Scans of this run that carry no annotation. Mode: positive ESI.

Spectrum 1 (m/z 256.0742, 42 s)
81.071:5 92.047:13 93.052:5 101.042:5 101.071:24 102.077:5 108.043:18 155.970:6 156.011:100 157.015:5 181.093:6 181.160:4 184.995:4 204.929:5 208.990:5 214.070:11 219.021:5 224.022:5 231.936:5 237.229:6 252.954:5 256.077:50

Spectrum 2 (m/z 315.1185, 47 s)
105.033:12 143.101:5 143.983:4 144.942:4 149.060:100 150.065:11 185.058:5 195.029:4 195.093:3 229.074:4 239.010:4 277.223:3 289.931:5

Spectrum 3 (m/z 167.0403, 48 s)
84.960:100 93.073:7 102.971:16 108.997:14 109.066:9 120.981:16 125.984:25 126.084:5 138.992:8 143.996:35 148.116:7 151.077:12 155.103:5 156.041:8 162.008:25 165.029:9

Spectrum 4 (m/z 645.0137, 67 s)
210.003:24 226.934:29 233.940:29 294.922:26 334.961:29 337.102:24 363.015:33 365.061:24 395.925:27 420.868:23 455.136:58 475.736:23 499.384:27 536.042:33 539.336:35 550.959:49 563.297:28 564.908:26 622.017:22 637.687:41 641.975:35 645.005:100

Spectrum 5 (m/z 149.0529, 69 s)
105.036:77 106.990:45 110.914:37 114.021:29 121.997:52 122.024:79 128.015:50 130.007:34 132.002:100 132.101:50 138.040:64 138.996:62 145.008:34 146.036:55 147.035:64

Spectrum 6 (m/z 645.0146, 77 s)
131.001:19 168.033:16 254.990:16 306.808:16 335.077:21 345.022:19 374.836:19 376.950:16 395.043:20 395.326:18 509.935:20 516.090:26 521.284:25 529.725:16 559.021:16 565.895:16 568.281:22 591.890:26 592.470:17 595.604:17 610.023:17 645.018:100

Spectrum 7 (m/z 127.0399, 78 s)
81.071:4 84.960:18 102.975:9 104.975:5 125.091:5 127.039:100

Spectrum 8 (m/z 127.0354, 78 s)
80.991:4 84.961:60 99.003:4 102.965:4 104.993:4 109.031:3 113.017:4 127.039:100

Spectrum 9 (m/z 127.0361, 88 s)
80.049:3 81.034:3 84.961:23 102.970:4 120.983:3 127.038:100

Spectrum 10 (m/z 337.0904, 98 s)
103.124:30 115.084:14 121.062:16 143.124:18 206.117:100 228.058:13 258.973:20 273.028:20 282.024:21 282.922:20 296.929:18 299.078:21 299.916:14 319.199:15 320.197:14 331.225:18 334.046:13

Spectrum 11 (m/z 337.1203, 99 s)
81.038:17 84.081:27 99.989:30 114.090:25 140.991:34 148.074:17 148.903:25 172.150:20 186.931:22 189.003:22 206.119:100 207.118:20 245.059:27 251.980:33 264.025:17 266.702:33 271.094:31 277.179:44 279.009:24 294.199:35 295.137:48 331.221:27

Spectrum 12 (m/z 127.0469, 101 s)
81.055:29 84.044:29 84.961:100 99.041:22 102.970:69 110.033:24 113.962:27

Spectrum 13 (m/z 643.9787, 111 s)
260.892:64 406.920:59 415.106:50 419.040:75 427.797:48 432.893:86 433.970:57 440.408:64 444.079:55 453.403:52 456.034:57 463.923:75 494.973:59 499.951:61 504.249:66 516.813:50 526.463:100 533.666:59 550.103:77 556.961:45 579.879:55 634.712:45

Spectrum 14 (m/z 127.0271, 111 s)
84.958:100 86.956:18 102.967:14 115.036:21

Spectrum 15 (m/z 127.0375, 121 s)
84.942:8 84.963:35 99.038:5 102.971:5 108.051:6 127.039:100

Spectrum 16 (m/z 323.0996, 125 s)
84.967:6 119.085:8 138.092:14 154.999:7 166.133:9 186.985:8 189.006:8 191.054:6 216.961:8 219.004:6 223.922:10 228.971:8 230.944:6 250.040:6 259.013:7 261.032:6 275.017:11 276.223:7 280.991:7 293.179:9 298.945:10 323.100:100

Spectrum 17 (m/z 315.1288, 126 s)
86.100:5 105.034:5 149.059:100 150.062:14 177.020:4 197.000:4 197.048:7 202.075:6 204.000:4 231.110:3 242.075:3 248.845:5 250.940:4 272.058:6 278.212:4 286.858:4 292.947:10 296.902:7 304.984:5 305.142:4 313.162:8

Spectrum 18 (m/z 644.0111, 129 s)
271.937:10 280.979:8 284.983:9 297.945:9 300.068:13 338.078:10 346.948:7 371.963:6 401.956:6 406.844:9 412.894:7 424.013:6 442.536:9 454.799:7 471.853:9 471.917:7 492.896:8 502.487:8 518.019:8 588.064:6 602.011:7 644.011:100

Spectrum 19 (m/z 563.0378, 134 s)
155.974:5 156.014:8 168.995:6 271.031:17 272.036:10 291.147:8 293.014:100 294.016:16 295.011:14 304.123:5 311.021:11 325.231:6 363.019:8 382.915:6 391.015:6 409.050:6 417.925:7 460.394:6 462.930:5 490.148:6 501.991:7 509.959:8

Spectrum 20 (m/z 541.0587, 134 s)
105.037:5 108.045:8 140.068:6 156.011:84 271.031:100 271.908:6 272.032:35 272.971:5 273.036:15 305.946:6 308.829:6 382.012:6 398.058:7 408.146:5 408.486:6 408.655:5 421.488:5 421.936:6 432.952:6 436.034:9 483.185:5 509.197:7

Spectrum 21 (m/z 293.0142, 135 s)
79.059:4 109.054:7 123.064:5 156.009:9 156.990:10 165.100:4 200.951:9 201.009:4 219.017:5 232.091:5 237.030:6 243.055:7 246.073:8 250.936:6 271.033:6 271.964:7 291.110:5 291.149:14 293.011:100

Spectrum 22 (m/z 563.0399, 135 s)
197.967:10 201.994:10 235.016:10 236.247:12 290.012:9 291.153:11 292.959:8 293.013:100 294.019:34 295.011:21 311.026:15 322.988:12 345.005:13 380.726:13 381.011:9 390.957:10 402.940:8 420.950:10 439.244:13 443.021:10 480.013:11 508.281:11

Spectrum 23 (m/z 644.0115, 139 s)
196.074:8 201.010:6 201.104:9 251.063:6 290.929:6 375.248:7 383.908:5 391.087:8 415.009:6 434.971:8 472.035:8 473.082:5 483.051:5 552.855:7 556.812:5 559.487:6 562.909:8 578.732:6 591.000:7 622.035:17 637.361:5 644.004:100

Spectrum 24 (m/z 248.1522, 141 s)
105.064:11 119.051:15 129.140:9 139.040:13 155.115:27 165.070:9 169.062:11 169.117:10 172.981:12 181.064:10 182.076:9 201.961:9 210.074:15 224.941:10 225.093:100 226.071:10 226.097:19 229.203:36 234.154:12 237.039:11 240.136:12 248.153:98

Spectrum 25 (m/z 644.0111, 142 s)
107.968:10 172.991:7 270.955:12 308.892:9 315.111:9 327.951:8 343.106:10 352.938:8 366.031:8 377.884:10 402.415:9 433.143:12 436.954:7 438.847:9 468.378:8 488.721:8 496.314:10 516.040:12 520.187:7 527.882:7 602.008:9 644.013:100

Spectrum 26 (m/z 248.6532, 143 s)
98.084:6 119.049:9 155.117:39 171.106:5 172.148:6 179.082:5 183.131:5 195.085:5 197.075:6 201.029:6 203.137:5 210.066:9 211.072:6 225.092:100 226.090:26 227.121:5 227.144:9 227.942:5 229.162:8 229.202:59 240.135:8 245.011:6

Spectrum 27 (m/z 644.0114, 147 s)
80.948:8 111.114:8 149.055:7 243.943:7 250.989:6 256.851:5 272.083:5 298.880:7 337.208:6 343.011:7 356.774:7 459.997:8 477.180:8 479.243:8 491.251:10 499.714:6 507.867:6 527.812:7 549.854:6 583.024:6 587.100:7 644.015:100

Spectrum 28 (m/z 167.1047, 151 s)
84.960:100 102.969:11 108.007:5 119.083:5 120.983:6 124.071:7 124.087:11 125.988:20 126.076:5 143.996:16 150.065:6 162.007:39 167.104:82

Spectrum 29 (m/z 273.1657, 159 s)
119.088:6 136.930:6 158.930:7 159.027:7 174.897:7 176.939:13 198.991:8 206.016:8 210.047:9 210.190:5 232.985:6 245.033:5 246.972:5 251.073:5 254.109:14 262.926:7 273.168:100

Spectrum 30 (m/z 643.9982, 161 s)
152.991:83 156.010:55 229.158:65 275.988:95 290.939:55 342.967:55 357.222:75 364.174:50 448.968:60 452.864:50 481.189:75 483.908:53 497.594:60 526.923:50 540.089:50 556.888:100 557.540:55 557.612:85 563.260:50 582.024:88 602.016:78 622.031:72

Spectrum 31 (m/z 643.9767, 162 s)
90.970:47 176.932:58 223.030:47 253.754:41 270.913:49 286.180:41 298.046:57 313.922:53 332.216:64 377.959:57 418.190:45 432.009:57 456.228:60 468.160:45 493.488:51 497.575:100 522.959:45 528.538:47 556.202:45 574.179:43 588.955:57 590.979:45

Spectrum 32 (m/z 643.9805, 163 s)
117.057:79 262.767:64 293.954:76 296.884:83 301.098:76 309.973:67 313.387:62 333.113:86 358.904:60 371.046:67 377.977:62 383.058:76 392.884:62 395.690:100 397.108:60 445.462:71 508.428:69 533.684:76 553.114:67 561.117:64 622.930:62 641.011:79

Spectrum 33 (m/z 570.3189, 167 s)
179.057:20 191.011:12 228.135:15 239.213:13 258.932:12 279.302:12 295.805:16 317.127:16 327.994:15 329.966:12 396.478:17 404.985:16 430.031:13 437.051:12 440.406:12 445.482:27 451.433:15 468.455:16 470.557:13 495.574:26 502.817:20 570.318:100

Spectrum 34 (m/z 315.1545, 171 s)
105.038:6 144.083:11 148.978:6 149.059:100 150.063:5 167.029:6 170.957:4 187.115:6 201.001:6 207.042:5 213.111:5 233.066:4 241.109:6 265.971:5 266.917:4 285.082:4 287.922:4 290.087:5 302.043:6 307.072:5 308.911:5 315.159:14

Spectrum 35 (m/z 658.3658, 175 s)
119.047:6 170.079:6 204.935:9 248.137:8 294.364:5 343.215:8 363.928:7 375.002:6 408.066:7 456.766:11 506.830:8 541.184:6 543.447:6 547.988:6 586.407:8 587.127:10 587.481:8 589.700:9 641.015:8 647.095:8 655.997:8 658.373:100

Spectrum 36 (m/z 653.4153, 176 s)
114.026:26 134.087:22 233.960:22 259.868:20 337.104:100 338.114:30 341.142:26 368.883:29 428.481:19 456.225:21 473.058:19 493.887:24 506.736:16 511.296:17 514.867:18 522.813:30 562.556:26 570.980:21 580.837:18 587.361:23 635.385:25 653.419:24

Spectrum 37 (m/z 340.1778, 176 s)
89.061:15 124.074:9 131.123:11 163.076:8 185.031:11 194.955:10 197.079:12 224.923:9 236.996:16 237.997:10 250.961:11 267.054:9 268.929:10 280.972:11 285.032:11 322.664:10 331.224:13 337.104:9 337.138:12 338.054:14 338.103:74 340.176:100

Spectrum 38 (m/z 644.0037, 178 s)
149.060:11 213.077:8 251.033:8 275.930:10 312.193:8 321.168:8 327.163:8 337.113:17 356.871:12 397.850:8 400.824:8 422.819:8 449.425:8 450.536:12 500.911:8 523.934:8 541.936:9 558.816:7 596.100:8 640.991:9 641.026:12 644.013:100

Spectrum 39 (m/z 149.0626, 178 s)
77.039:11 105.033:32 119.014:14 123.057:11 125.957:5 130.083:5 132.002:7 133.017:10 146.019:9 149.059:100

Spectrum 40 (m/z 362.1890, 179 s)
137.097:7 163.071:15 188.040:5 206.989:7 215.054:5 244.949:8 266.981:7 278.103:5 290.294:7 298.138:7 298.836:7 300.025:6 301.030:8 303.126:6 322.971:7 323.995:8 326.999:7 334.920:8 337.204:9 337.679:6 339.994:7 362.190:100

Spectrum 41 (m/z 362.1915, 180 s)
121.077:5 136.953:5 157.005:5 166.069:7 169.089:6 178.119:6 223.040:7 223.066:6 255.967:5 263.927:5 294.988:6 300.959:5 301.035:5 316.711:7 322.887:6 333.129:7 337.197:6 337.219:8 339.922:10 341.013:5 357.909:6 362.192:100

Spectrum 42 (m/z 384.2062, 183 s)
119.082:3 158.145:3 161.005:3 166.975:5 177.017:3 182.018:3 183.147:4 184.157:4 188.091:3 205.128:10 238.117:3 245.109:4 246.159:4 247.091:4 249.071:4 331.220:3 352.728:4 360.249:5 361.442:3 373.713:5 382.202:5 384.206:100

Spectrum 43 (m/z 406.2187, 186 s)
89.060:6 133.085:6 188.095:3 217.000:2 221.129:2 235.035:2 239.157:4 275.050:2 303.192:2 313.082:3 323.204:3 329.033:3 331.945:3 344.929:2 351.139:3 370.401:3 383.410:3 386.700:2 394.223:3 403.712:11 404.213:5 406.219:100

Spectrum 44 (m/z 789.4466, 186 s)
89.062:5 167.054:7 168.039:13 243.122:4 255.885:6 310.147:6 347.115:4 360.875:6 425.401:7 531.067:6 567.828:5 599.588:5 600.980:6 644.343:6 645.003:5 654.420:5 655.614:5 672.757:5 677.477:5 719.370:6 750.016:5 789.447:100

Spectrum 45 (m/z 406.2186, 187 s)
86.094:6 89.060:9 127.033:8 144.061:7 163.074:6 177.108:8 202.895:9 207.134:7 210.116:14 230.015:9 235.117:11 292.981:9 311.182:9 317.156:10 339.222:11 359.441:9 363.175:6 371.036:7 375.433:9 392.205:10 395.220:7 406.217:100

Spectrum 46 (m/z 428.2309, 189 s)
80.946:5 89.060:12 99.988:4 133.093:5 137.064:4 144.076:8 166.089:9 188.125:4 221.139:5 232.130:4 235.964:4 250.012:5 251.126:4 305.149:4 334.187:5 399.456:7 402.051:5 425.227:5 425.712:5 425.765:4 426.226:7 428.233:100

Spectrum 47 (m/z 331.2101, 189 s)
112.990:5 138.067:7 138.095:6 149.060:32 151.016:7 161.920:5 165.089:6 176.122:7 176.967:6 191.115:6 193.011:7 196.958:6 209.103:6 253.198:5 260.049:5 267.066:6 280.954:6 283.107:8 307.014:7 329.114:5 329.194:15 331.207:100

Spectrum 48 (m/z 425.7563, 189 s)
133.088:69 153.038:37 160.019:33 164.122:32 166.086:93 175.090:52 177.114:34 179.125:41 185.014:43 188.099:50 199.123:34 210.115:34 214.936:34 219.164:32 221.138:51 254.140:52 262.128:58 292.930:35 303.187:35 305.060:35 356.944:32 417.235:100

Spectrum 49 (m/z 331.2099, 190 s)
85.097:2 105.016:2 149.060:10 180.975:2 195.000:2 237.982:2 253.083:2 260.876:2 271.956:2 272.958:2 278.993:3 284.258:3 288.151:4 304.935:2 307.097:4 307.997:2 309.022:2 309.972:2 315.002:2 329.108:2 329.189:12 331.208:100

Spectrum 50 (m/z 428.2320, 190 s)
133.090:16 145.015:5 157.016:8 163.116:6 177.113:6 188.105:14 188.984:4 198.944:4 202.002:5 215.025:5 218.921:5 220.974:5 227.110:8 282.923:4 300.975:5 320.199:7 321.219:4 323.897:5 387.202:7 411.218:4 417.241:6 428.231:100

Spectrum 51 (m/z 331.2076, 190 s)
105.039:1 114.950:1 123.082:2 125.055:1 149.061:13 193.896:1 230.013:2 245.112:2 250.954:2 264.015:2 273.948:1 278.097:1 279.079:2 279.961:1 281.069:1 283.086:2 287.942:1 295.948:1 297.091:2 314.280:1 329.197:14 331.209:100

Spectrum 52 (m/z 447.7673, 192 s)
89.060:100 133.089:91 158.022:29 163.079:25 188.101:56 205.088:26 210.100:27 218.111:25 230.079:29 247.940:26 251.973:23 288.051:25 288.942:29 299.771:37 303.144:27 307.173:25 327.046:44 335.924:27 337.191:38 372.382:37 389.323:24 439.260:44

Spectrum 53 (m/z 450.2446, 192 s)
89.060:7 133.087:5 166.090:18 188.100:5 210.116:5 232.121:4 276.161:5 300.934:5 303.024:4 327.143:4 350.959:4 357.905:4 362.908:4 369.811:5 380.043:4 425.208:4 439.257:8 439.293:4 440.493:5 447.244:6 448.237:6 450.245:100

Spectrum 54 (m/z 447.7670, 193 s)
89.060:100 97.068:18 133.089:28 136.094:14 161.007:15 180.101:15 229.158:15 232.136:21 251.075:15 268.060:15 284.921:20 294.915:15 318.979:14 320.174:18 320.685:15 368.941:16 395.061:18 419.248:15 425.721:18 431.010:18 439.250:99 439.754:18

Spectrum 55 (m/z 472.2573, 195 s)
89.062:11 133.087:5 144.078:5 166.092:5 188.107:10 210.109:4 218.103:3 232.128:6 235.056:2 276.160:3 287.146:3 335.985:3 345.699:2 359.254:3 421.495:3 448.040:2 461.265:6 461.765:4 469.249:9 469.753:7 470.246:3 472.259:100

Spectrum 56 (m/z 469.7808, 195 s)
89.057:56 133.087:100 155.100:27 177.114:50 188.097:27 232.129:48 247.878:31 305.229:23 308.059:25 315.659:26 331.204:23 406.930:24 407.379:27 411.883:24 421.993:23 458.801:51 461.263:26 461.766:55 462.269:47 467.976:24 468.227:43 469.787:23

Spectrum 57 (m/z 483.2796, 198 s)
80.082:12 89.060:100 131.067:12 133.086:98 144.075:34 145.079:11 146.093:9 155.097:12 166.092:48 175.096:12 177.111:66 188.100:28 200.129:15 210.116:30 221.138:17 254.143:24 314.906:11 337.110:10 398.462:10 415.250:10 437.232:11 441.273:15

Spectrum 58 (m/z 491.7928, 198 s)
89.061:78 131.072:27 133.085:100 134.087:32 166.088:57 177.109:96 221.132:39 229.092:42 232.127:27 262.164:29 273.094:35 324.953:31 335.877:34 396.453:26 396.672:37 445.019:34 457.425:31 461.773:26 469.252:37 473.389:26 480.794:42 483.284:64

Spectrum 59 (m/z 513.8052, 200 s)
89.062:100 129.127:34 133.087:44 144.077:74 151.042:33 166.093:69 177.110:32 188.099:48 210.114:42 225.069:30 238.913:37 244.129:31 263.204:38 265.258:31 275.943:35 362.032:43 372.773:31 414.401:34 453.756:51 505.297:97 505.801:40 505.883:42

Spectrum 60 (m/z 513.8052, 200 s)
88.047:14 89.061:58 133.065:11 133.088:100 144.077:20 177.113:41 210.117:18 232.133:15 251.958:11 254.156:25 276.154:19 276.246:17 283.158:12 306.904:11 349.096:16 375.425:11 390.152:12 462.935:14 496.962:16 505.297:26 505.800:24 506.302:29

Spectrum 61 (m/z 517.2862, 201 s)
99.995:20 144.085:17 167.097:19 177.115:15 189.106:17 190.958:17 197.075:18 230.942:19 233.126:18 265.123:15 301.931:16 310.853:16 345.389:15 351.031:18 424.008:18 433.857:21 483.792:17 494.766:17 495.859:17 498.481:18 515.783:23 517.286:100

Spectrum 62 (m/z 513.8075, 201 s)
89.060:100 159.996:33 167.088:30 178.091:31 188.102:30 199.928:28 210.112:59 254.141:52 317.125:38 379.935:33 385.008:30 387.012:37 387.252:44 417.233:31 418.387:30 441.003:46 458.012:32 459.476:37 473.871:63 483.010:43 491.793:38 506.261:31

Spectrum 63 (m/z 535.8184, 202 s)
89.060:64 124.084:33 166.087:29 175.091:43 200.104:26 210.113:52 232.127:82 276.162:44 286.019:28 295.703:29 298.176:40 373.223:41 435.228:31 437.226:49 445.039:29 459.010:25 516.318:52 517.603:26 527.306:82 527.793:31 528.305:50 535.816:100

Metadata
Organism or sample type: Homo sapiens
Acquired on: impact
Clinical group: healthy
Time: day 24
Extract: ethanol-water (9:1)
Material: feces
Method: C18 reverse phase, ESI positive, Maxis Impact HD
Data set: Malawi Legume Study
MassIVE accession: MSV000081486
